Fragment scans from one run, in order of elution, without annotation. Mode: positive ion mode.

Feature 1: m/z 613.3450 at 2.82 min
109.0291:5
127.0792:5
137.0597:5
237.9695:6
255.1621:5
271.0917:6
289.1038:6
303.0570:5
358.4337:5
368.0237:5
376.1115:5
431.1734:5
435.1646:7
532.6821:6
569.3069:5
593.3630:7
609.3088:21
609.9842:5
610.3094:100
610.3848:5
611.3155:44
613.3389:94

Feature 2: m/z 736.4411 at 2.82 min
102.0510:7
131.0361:7
177.1134:7
198.0195:7
219.0899:7
261.1225:8
262.1162:7
302.1129:8
303.0882:7
313.0471:7
327.0600:8
420.1601:8
420.2293:7
526.2911:7
577.2040:9
614.0912:7
653.3271:8
667.8365:7
719.4071:18
720.4092:16
734.3257:8
736.4318:100

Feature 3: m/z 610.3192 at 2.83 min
133.0851:16
145.1044:7
158.0349:7
177.1107:9
219.1193:6
221.1349:7
222.1426:6
247.0186:6
267.1515:11
309.1858:14
354.2195:7
397.2455:8
415.2458:9
476.5819:8
489.2166:9
590.3387:16
591.3545:94
592.3626:27
594.3624:10
607.3694:7
608.2893:8
608.3815:100

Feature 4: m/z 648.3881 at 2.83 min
131.0748:9
153.0561:8
167.0706:8
221.1369:20
235.1013:8
239.1472:8
305.1641:11
338.1024:9
349.1819:12
353.2132:11
365.1421:8
415.2475:10
417.0848:8
485.1267:10
529.2919:8
539.7858:10
587.3298:13
606.5566:9
631.3541:100
632.3546:29
633.3588:8
635.3779:38

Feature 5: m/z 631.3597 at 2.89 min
99.0438:9
133.0841:17
155.0690:6
156.0690:7
157.0849:6
177.1119:14
221.1428:12
243.1169:8
261.1339:12
265.1635:8
283.1759:10
305.1584:16
327.2177:6
331.1736:9
349.1900:6
411.2197:6
481.2545:6
543.3046:9
587.3140:6
602.2112:6
629.3130:9
631.3521:100

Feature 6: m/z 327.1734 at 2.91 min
145.0637:7
163.1316:67
199.1233:7
219.1193:9
230.1123:12
237.0862:9
241.1389:7
265.1606:11
267.2680:52
268.2722:15
274.1742:7
283.1747:12
285.2781:100
286.2807:31
303.2892:22
311.1254:16
316.1813:11
316.6767:12
318.1965:17
318.6955:9
325.1915:8
327.1701:18

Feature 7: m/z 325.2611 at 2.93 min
89.0588:10
101.0592:10
103.0718:26
107.0729:18
109.1008:19
122.0667:9
133.0852:11
135.1161:14
139.1132:9
143.0973:13
153.0832:11
155.0995:12
163.1328:100
173.1494:13
177.1107:16
209.1182:10
227.0925:11
267.2672:21
285.2776:97
286.2817:38
303.2950:14
318.6935:10

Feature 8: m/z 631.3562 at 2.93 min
133.0879:9
134.0874:8
151.0727:8
161.0786:7
167.0680:8
177.1137:9
181.0483:7
205.1467:7
219.0281:8
227.0623:7
259.0544:8
265.1624:8
271.0164:7
299.0899:7
315.1188:7
339.0364:7
359.1793:8
387.1110:7
539.1763:7
574.9707:9
629.2079:7
629.3132:100

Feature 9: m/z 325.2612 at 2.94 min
103.0734:12
107.0691:26
115.0556:9
123.1148:7
133.0848:13
135.0768:10
137.0592:16
137.1341:9
147.0796:7
160.0532:7
163.0726:16
163.1327:82
164.1367:23
249.2411:9
267.2671:13
273.1479:9
285.2779:100
286.2783:31
295.1269:12
303.2856:50
323.1399:12
323.1862:12

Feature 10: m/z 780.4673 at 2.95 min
99.0487:9
177.1080:11
206.9759:7
214.1069:8
263.0729:8
267.1537:11
269.1115:8
292.0283:8
323.2990:7
409.2046:8
417.1739:8
421.2477:8
540.1552:9
577.5811:8
698.2571:8
712.8163:9
763.4311:26
764.4442:14
765.4382:13
775.3487:8
778.5186:8
780.4564:100

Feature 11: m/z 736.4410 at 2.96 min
99.0447:6
111.0443:8
129.0545:4
145.0468:4
177.1119:4
199.0952:6
221.1372:5
245.1472:4
283.1646:5
297.6886:5
309.1920:6
313.1841:5
365.1353:5
437.2436:4
481.2615:5
566.6249:4
684.4097:4
719.4066:56
720.4070:12
723.4326:15
733.3828:6
736.4307:100

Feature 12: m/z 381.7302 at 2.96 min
133.0857:36
177.1097:27
188.1104:37
210.1138:24
219.1200:23
221.1333:23
223.1303:23
232.1354:27
261.1281:30
274.1344:30
362.2244:59
362.7228:51
370.7287:46
371.1963:80
371.2362:35
371.6959:62
372.2017:31
373.2161:100
373.7112:52
374.2159:55
379.1708:44
381.7253:26

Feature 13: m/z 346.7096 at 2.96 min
133.0850:5
164.0780:5
177.1119:11
185.1145:100
186.1184:10
187.1227:5
197.1056:6
199.1260:6
204.0773:4
221.1363:4
226.1227:4
241.1328:6
243.1485:5
252.1290:6
294.1693:5
295.1342:5
338.1927:28
338.6918:12
339.1949:5
340.2086:18
340.7088:4

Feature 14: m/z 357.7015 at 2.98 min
133.0839:17
163.0737:19
177.1103:10
186.0850:9
230.1097:7
232.1237:7
241.1339:11
252.1270:12
261.1313:9
296.1542:10
305.1577:8
318.1672:8
338.1918:36
338.6945:25
340.2097:25
346.7051:25
347.2057:10
348.7204:13
349.1825:100
349.6841:56
350.1866:10
351.2007:15

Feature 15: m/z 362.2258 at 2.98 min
105.0305:13
133.0849:34
144.0754:6
163.0748:11
167.0697:7
175.0951:7
177.0789:5
177.1102:21
178.1146:8
199.1254:16
219.1239:17
221.1376:12
243.1202:5
263.1490:11
265.1627:6
307.1678:6
327.1944:6
351.2002:21
359.6857:5
360.1733:100
360.6733:34
362.2207:26

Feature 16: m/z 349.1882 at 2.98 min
133.0831:16
177.1110:10
185.1140:100
197.1090:10
217.1002:7
219.1227:15
230.1114:15
241.1328:19
252.1234:17
254.1404:10
263.1516:9
274.1406:16
285.1581:11
307.1734:8
310.0958:10
327.2048:7
338.1916:55
338.6910:25
339.1926:21
340.2085:21
340.7085:21
349.1856:29

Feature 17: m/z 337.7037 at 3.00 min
102.0650:11
133.0858:37
144.0772:13
155.0973:17
161.0609:11
166.0902:12
188.1036:30
199.1241:15
210.1169:12
221.1388:18
232.1280:24
243.1503:10
265.1613:13
296.1801:10
307.1735:12
307.6742:11
318.1940:33
318.6982:11
321.1201:11
327.7128:13
329.1853:100
329.6848:53

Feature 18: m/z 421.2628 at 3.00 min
145.0631:16
167.0686:14
173.0573:27
205.0850:42
207.0624:20
217.0852:15
247.0919:13
265.1069:59
274.1357:16
296.1538:15
331.1728:12
393.2171:14
401.1559:28
404.2307:19
404.7353:23
412.7453:48
413.2443:30
413.7501:36
415.2230:100
415.7213:37
419.2283:13
421.2618:18

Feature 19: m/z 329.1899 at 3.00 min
133.0850:52
144.0758:46
149.0594:26
155.0968:18
166.0886:25
177.1107:26
188.1020:25
199.1246:18
210.1189:46
221.1348:32
232.1319:28
265.1602:19
268.2712:28
285.2735:54
286.2800:66
287.2829:14
293.1111:14
303.2876:13
311.1279:15
318.1957:100
318.6988:31
319.1981:15

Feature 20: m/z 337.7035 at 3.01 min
133.0856:30
144.0774:9
155.0999:19
166.0896:10
177.1122:21
188.1018:16
199.1254:12
210.1150:9
217.1005:10
219.1236:8
221.1365:17
251.0796:9
254.1397:14
276.1534:13
307.1697:12
318.1925:22
318.6958:20
319.1994:13
326.7049:12
327.2162:9
329.1847:100
329.6886:24

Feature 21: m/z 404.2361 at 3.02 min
133.0858:35
177.1135:23
194.0999:15
211.1232:16
219.1247:15
241.1348:39
263.1508:33
272.1509:16
283.1714:22
285.1614:38
307.1700:26
347.1650:18
382.2141:15
391.1904:17
393.2087:100
393.7094:87
394.2148:25
401.7248:23
402.1543:27
402.1890:15
402.2245:19
402.7313:26

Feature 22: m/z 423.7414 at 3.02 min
133.0865:11
177.1096:9
221.1340:9
257.2433:10
274.1367:9
296.1530:8
318.1608:9
349.1819:11
375.1973:13
404.2300:24
404.7331:12
405.2290:15
405.7390:9
412.7437:32
413.2478:16
413.7551:9
415.2214:100
415.2921:8
415.7245:29
416.2256:9
421.2631:9
421.7551:10

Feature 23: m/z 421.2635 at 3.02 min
145.0631:23
156.0766:18
173.0565:26
177.1142:16
202.0627:20
205.0847:53
217.0842:59
218.1110:19
235.0934:33
265.1057:77
266.1058:21
274.1347:17
330.1094:16
331.2115:16
343.1234:17
401.1562:24
402.1600:18
404.2283:64
412.7456:100
413.2475:35
415.2216:76
415.7247:28

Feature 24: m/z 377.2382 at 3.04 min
133.0854:7
189.1093:7
230.1118:9
248.1350:8
263.1455:4
274.1408:6
287.1411:4
305.1581:4
316.1799:5
331.1784:4
349.1776:7
360.2052:66
360.7073:18
361.2068:8
362.2182:10
368.7183:43
369.2189:12
371.1971:100
371.6982:24
375.1992:5

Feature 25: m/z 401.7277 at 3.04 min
155.0722:13
177.1088:21
197.1096:12
241.1376:17
272.1476:14
287.1423:12
305.1583:11
307.1752:11
347.1674:14
382.2171:39
382.7236:12
383.1483:22
384.2378:19
390.7290:29
391.2310:28
392.7496:34
393.2089:100
393.7113:26
394.2124:19
395.2241:22
395.7319:18
401.7234:19

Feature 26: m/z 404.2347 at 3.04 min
99.0426:19
133.0847:71
177.1115:37
218.0905:20
219.1213:29
241.1360:44
263.1487:33
272.1499:38
285.1580:29
351.1961:18
392.7464:19
393.2096:87
393.7115:86
394.2154:21
395.2276:100
395.7252:28
396.2255:18
401.2513:26
401.6917:18
402.1691:45
402.2216:28
404.2297:89

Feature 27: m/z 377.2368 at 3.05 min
133.0854:13
177.1143:8
208.0976:5
248.1374:20
252.1286:9
261.1278:5
263.1460:7
274.1406:5
327.1699:6
338.1867:7
349.1800:8
360.2041:50
360.7067:24
361.2098:6
362.2212:8
362.7218:5
368.7195:46
369.2189:21
369.7206:8
370.7304:7
371.1966:100
371.7001:22

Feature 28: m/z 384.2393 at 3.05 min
133.0844:26
146.0927:6
155.0968:8
177.1095:18
197.1167:10
199.1263:9
219.1239:6
221.1366:16
239.1485:6
241.1347:10
243.1479:9
263.1472:10
265.1667:6
285.1664:7
360.2029:7
371.2239:7
373.2123:25
373.7114:19
381.1883:8
382.1858:100
382.6893:43
384.2351:29

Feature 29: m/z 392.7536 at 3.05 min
133.0857:31
149.0212:14
177.1100:23
195.1200:12
199.1251:16
208.1004:14
210.1154:22
221.1401:33
232.1224:15
243.1466:15
265.1600:20
274.1365:14
276.1486:12
349.1837:14
353.2048:14
382.2187:100
382.7213:29
384.2326:90
384.7357:26
390.1752:17
390.7292:23
391.2285:26

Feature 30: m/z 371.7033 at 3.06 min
133.0852:54
144.0784:29
177.1097:36
178.1181:19
179.0953:15
187.0982:17
188.1012:25
191.1357:22
208.0948:24
211.1680:65
212.1709:34
230.1121:20
243.1504:31
252.1247:37
265.1634:21
274.1399:23
296.1530:17
360.2060:29
360.7069:62
361.2078:21
362.2210:100
362.7204:31

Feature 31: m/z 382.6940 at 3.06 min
133.0858:85
155.0981:41
177.1102:63
199.1240:40
219.1255:32
221.1367:86
232.1273:23
241.1330:41
243.1493:24
248.1380:77
263.1447:30
285.1635:26
327.1994:24
360.2047:25
371.1958:57
371.2341:31
371.6993:42
373.2117:100
373.7104:46
380.1811:29
381.1927:28
382.6909:89

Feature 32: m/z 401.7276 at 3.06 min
133.0844:23
177.1124:13
211.0946:23
221.1360:10
230.1134:11
241.1333:20
263.1459:14
285.1615:19
331.1730:13
349.1840:18
382.2190:29
383.1458:15
384.2355:22
390.7333:21
391.2349:19
391.7365:13
392.7467:32
393.2104:100
393.2498:24
393.7117:43
395.2231:67
395.7301:26

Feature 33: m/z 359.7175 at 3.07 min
133.0844:24
144.0772:5
155.0981:4
163.0746:10
166.0878:8
177.1109:11
188.1036:7
199.1251:5
210.1156:16
221.1390:9
232.1305:6
243.1524:6
254.1416:8
276.1561:6
340.2084:28
340.7109:14
348.7211:11
349.2249:7
351.1992:100
351.7002:33
352.2012:10

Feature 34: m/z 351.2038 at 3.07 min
133.0858:96
144.0796:13
155.0992:22
166.0875:17
177.1105:52
188.1015:36
199.1273:14
210.1140:33
221.1359:36
232.1285:19
243.1490:21
254.1420:12
265.1607:19
276.1505:13
287.1766:14
329.1842:12
340.2095:100
340.7100:71
341.2119:16
348.7239:17
349.2150:15
351.2017:83

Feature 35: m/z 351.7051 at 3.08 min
102.0674:15
122.0667:13
133.0846:100
134.0896:24
144.0767:31
166.0901:47
177.1108:23
188.1018:48
210.1152:76
221.1392:23
227.0594:14
232.1283:40
254.1419:25
329.1927:22
340.0510:15
340.2052:31
340.7099:100
341.2100:34
341.7133:20
349.1692:14
349.1966:23
351.7019:25

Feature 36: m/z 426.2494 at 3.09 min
131.0652:14
133.0851:30
177.1120:58
185.1128:14
187.0900:16
217.1062:13
219.1185:24
241.1317:16
263.1476:13
265.1374:15
285.1608:28
296.1525:16
362.1960:14
404.2354:13
415.2218:100
415.7269:52
416.2251:37
416.7286:16
423.2049:12
423.7382:27
424.2371:16
424.7386:20

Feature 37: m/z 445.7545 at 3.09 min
113.0640:11
133.0856:30
177.1111:11
206.2186:9
217.0860:9
305.1522:12
318.1634:10
347.1636:9
393.2083:11
426.2443:26
426.7490:21
427.2465:14
434.7637:42
435.2184:10
435.2577:43
435.7630:11
437.2375:90
437.7369:89
438.2352:24
443.2646:18
443.7667:14
445.7502:100

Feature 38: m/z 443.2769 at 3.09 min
133.0851:13
177.1133:12
219.0868:6
230.1163:11
259.1119:8
275.1790:7
307.1791:8
331.1723:8
391.2437:6
393.2093:8
395.2138:7
426.2420:45
426.7503:16
427.2543:9
434.7574:100
435.2572:29
435.7621:26
437.2355:60
437.7374:26
438.2397:8
441.2451:6
443.2717:23

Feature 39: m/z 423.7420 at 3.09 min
133.0853:33
177.1118:8
197.1112:10
221.1354:8
263.1481:19
285.1595:13
287.1508:9
303.1409:9
330.1919:10
349.1836:13
391.1942:9
393.2131:9
404.2282:25
404.7308:15
412.7470:34
413.2460:10
413.7443:9
415.2213:100
415.7230:56
416.2246:10
419.2251:7
421.2582:15

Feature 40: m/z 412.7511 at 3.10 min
122.0618:13
133.0851:31
156.0756:16
175.0920:10
222.1313:12
227.0654:11
241.1319:26
252.1369:12
263.1504:13
274.1416:12
305.1542:11
320.1964:11
381.1947:10
383.2003:10
390.7170:10
393.2070:18
404.2294:100
404.6725:11
404.7332:47
405.2367:18
411.1979:12
412.7464:86

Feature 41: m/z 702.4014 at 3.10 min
137.0922:20
140.0715:18
148.0577:18
149.0464:18
153.0487:17
169.0577:28
215.1292:17
216.1598:20
251.1005:18
284.9271:18
291.0337:18
323.2382:22
325.0924:23
365.1416:29
385.7342:22
403.2061:18
405.6971:18
406.1657:17
430.1499:18
464.9778:19
690.4042:18
702.3923:100

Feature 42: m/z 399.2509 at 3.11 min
133.0849:11
230.1117:4
252.1243:8
287.1458:4
296.1536:5
382.2191:43
382.7196:17
390.7327:54
391.2332:21
391.7341:8
392.7486:4
393.2097:100
393.7114:33
394.2131:8
399.2468:6

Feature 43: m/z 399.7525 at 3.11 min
133.0857:12
252.1279:5
296.1515:8
303.1353:5
331.1685:4
349.1807:4
382.2189:39
382.7202:17
383.2244:4
390.7318:55
391.1941:5
391.2332:26
391.7329:6
392.7455:10
393.2100:100
393.7119:36
394.2138:11

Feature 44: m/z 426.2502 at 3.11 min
99.0414:16
133.0848:52
177.1115:32
219.1214:21
221.1384:24
241.1337:24
263.1464:40
274.1404:19
283.1714:24
285.1584:24
329.1856:19
329.6875:16
371.2277:20
382.2249:32
404.7339:24
414.7614:18
415.2210:91
415.7241:100
416.2256:31
417.2375:26
423.7334:31
424.2397:19

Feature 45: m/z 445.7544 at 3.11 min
99.0447:9
133.0858:12
164.0800:7
277.0928:10
285.1497:15
305.1583:9
331.1711:12
349.1864:8
391.1965:10
393.2103:10
426.2430:32
426.7478:19
434.7535:41
435.2195:8
435.2580:17
435.7650:17
437.2355:100
437.7372:39
438.2398:10
442.8017:8
443.2755:12
443.7708:11

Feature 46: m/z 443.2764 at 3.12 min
99.0420:9
133.0866:32
151.0947:8
177.1075:9
208.0987:9
229.1192:9
233.1513:13
241.1362:10
347.1695:11
349.1822:9
390.7368:8
426.2423:52
426.7480:14
427.2562:9
433.7656:10
434.7562:69
435.2184:9
435.2624:52
437.2365:100
437.7358:40
438.4531:10
443.2730:36

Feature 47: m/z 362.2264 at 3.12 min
102.0659:11
124.0799:10
133.0856:100
134.0876:8
142.0863:10
146.0915:10
155.0981:26
163.0750:25
164.0776:8
177.1109:72
178.1150:9
199.1241:54
221.1372:40
243.1494:17
265.1638:20
283.1680:7
318.1957:7
326.2299:8
340.2076:10
340.7139:7
360.2086:17
362.2211:67

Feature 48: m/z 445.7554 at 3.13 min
99.0388:11
133.0833:15
177.1133:9
253.1367:14
265.1602:9
285.1588:12
305.1606:13
318.1665:9
405.0888:9
407.8746:10
419.2282:10
426.2462:11
426.7448:31
434.7581:67
435.2604:32
435.7627:14
436.2686:12
437.2357:100
437.7364:46
438.2424:13
443.2683:9
443.7781:22

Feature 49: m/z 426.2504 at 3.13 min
133.0859:56
210.1136:20
221.1429:20
241.1339:21
263.1510:15
265.1375:16
285.1579:23
287.1363:18
307.1776:16
406.2484:23
414.7624:14
415.2218:100
415.7261:61
416.2249:23
416.7336:15
417.2397:60
417.7373:37
418.2450:21
418.7430:15
423.7357:34
424.2386:22
424.7270:20

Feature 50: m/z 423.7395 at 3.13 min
99.0422:13
133.0848:22
177.1104:27
217.1033:11
241.1304:35
285.1552:14
307.1742:18
404.2309:32
404.7321:14
405.2336:12
406.2448:18
412.7443:27
413.2425:35
413.7457:19
414.7573:44
415.2249:100
415.7224:46
416.2198:21
417.2379:60
417.7387:30
421.2610:12
423.7388:70

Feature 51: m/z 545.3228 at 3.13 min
133.0868:44
153.0512:25
181.0487:91
185.0790:42
199.0614:22
283.1578:22
304.1066:22
314.1666:19
343.1031:60
349.2058:18
375.2020:25
425.2244:19
437.2391:20
498.5009:18
520.7650:26
534.2885:100
534.7894:68
539.7534:18
542.2778:29
542.8104:40
543.3075:92
543.8050:57

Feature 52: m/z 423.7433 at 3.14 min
133.0840:19
177.1116:10
221.1369:7
263.1479:12
285.1627:10
296.1548:8
307.1752:9
318.1636:7
404.2319:24
404.7337:15
406.2464:21
412.7439:25
413.2464:18
413.7447:9
414.7583:23
415.2220:100
415.7242:51
416.2260:10
417.2399:39
417.7434:12
418.2381:8
421.2567:11

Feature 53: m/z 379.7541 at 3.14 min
133.0859:20
166.0910:15
177.1140:8
188.0998:9
210.1149:18
221.1368:18
241.1367:8
243.1497:8
254.1421:12
265.1596:7
318.1943:8
321.1196:8
345.1712:8
362.2201:72
362.7224:41
363.2276:9
370.7338:78
371.2350:28
371.7312:12
373.2129:100
373.7121:58
374.2176:12

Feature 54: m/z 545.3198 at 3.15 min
133.0856:12
181.0486:18
185.0773:10
222.1422:8
239.1455:8
245.1379:7
325.0838:7
332.2000:7
343.1003:17
349.1825:8
352.7090:7
463.2433:8
523.3046:11
527.1780:17
534.2917:47
534.7904:13
535.2981:15
542.2786:17
542.8063:57
543.3048:18
543.8069:16
545.3137:100

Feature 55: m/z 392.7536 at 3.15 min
133.0842:43
149.0205:11
155.1019:10
175.1029:11
177.1113:40
188.1073:10
208.1019:10
210.0536:11
210.1100:10
221.1372:18
232.1295:15
254.1458:17
265.1662:15
328.2115:11
362.2271:13
363.2298:10
382.2241:19
384.2346:100
384.7350:44
385.2347:19
388.2609:10
391.2074:11

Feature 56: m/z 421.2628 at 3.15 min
99.0420:4
133.0853:9
155.0709:6
177.1101:8
274.1362:7
305.1540:6
318.1668:7
349.1835:5
391.1924:8
404.2315:46
404.7318:9
405.2415:5
406.2453:6
412.7455:48
413.2477:19
413.7464:6
414.7588:7
415.2216:100
415.7252:39
416.2304:10
419.2249:5
421.2578:13

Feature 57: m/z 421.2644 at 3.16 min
133.0856:13
177.1114:9
233.0718:5
252.1256:6
261.1303:6
274.1355:6
307.1722:5
318.1656:5
331.1724:5
375.2003:6
382.2137:4
393.2087:5
404.2320:50
404.7337:15
405.2336:7
412.7456:61
413.2463:36
413.7492:9
414.7564:7
415.2225:100
415.7248:43
416.2279:6

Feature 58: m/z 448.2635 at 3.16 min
99.0424:27
133.0858:64
177.1129:45
215.0901:18
219.1258:32
233.0799:16
241.1341:16
261.1356:15
263.1472:30
265.1617:18
285.1623:46
307.1729:30
318.1628:18
347.1750:17
393.2130:15
437.2352:90
437.7391:100
438.2422:54
445.7503:45
446.2478:24
446.6843:22
446.7532:19

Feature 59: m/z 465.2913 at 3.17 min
133.0850:17
177.1120:23
181.0456:11
226.0690:11
261.1322:11
286.1568:11
305.1541:12
349.1843:15
381.7386:13
393.2069:17
448.2547:30
448.7591:29
449.7612:13
456.2608:13
456.7708:100
457.2749:52
457.7747:28
459.2501:87
459.7505:72
460.2576:20
462.5676:11
465.2846:66

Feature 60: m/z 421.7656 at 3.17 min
133.0855:17
177.1142:5
261.1292:7
274.1350:5
294.1694:5
296.1540:6
318.1627:9
331.1700:4
391.1943:5
393.2084:6
404.2322:33
404.7317:17
405.2345:6
412.7446:79
413.2452:29
413.7483:13
414.7595:10
415.2236:100
415.7255:42
416.2270:14
417.2371:6
419.2190:5

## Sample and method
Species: Homo sapiens
Mass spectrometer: maXis
Material: skin swab
Title: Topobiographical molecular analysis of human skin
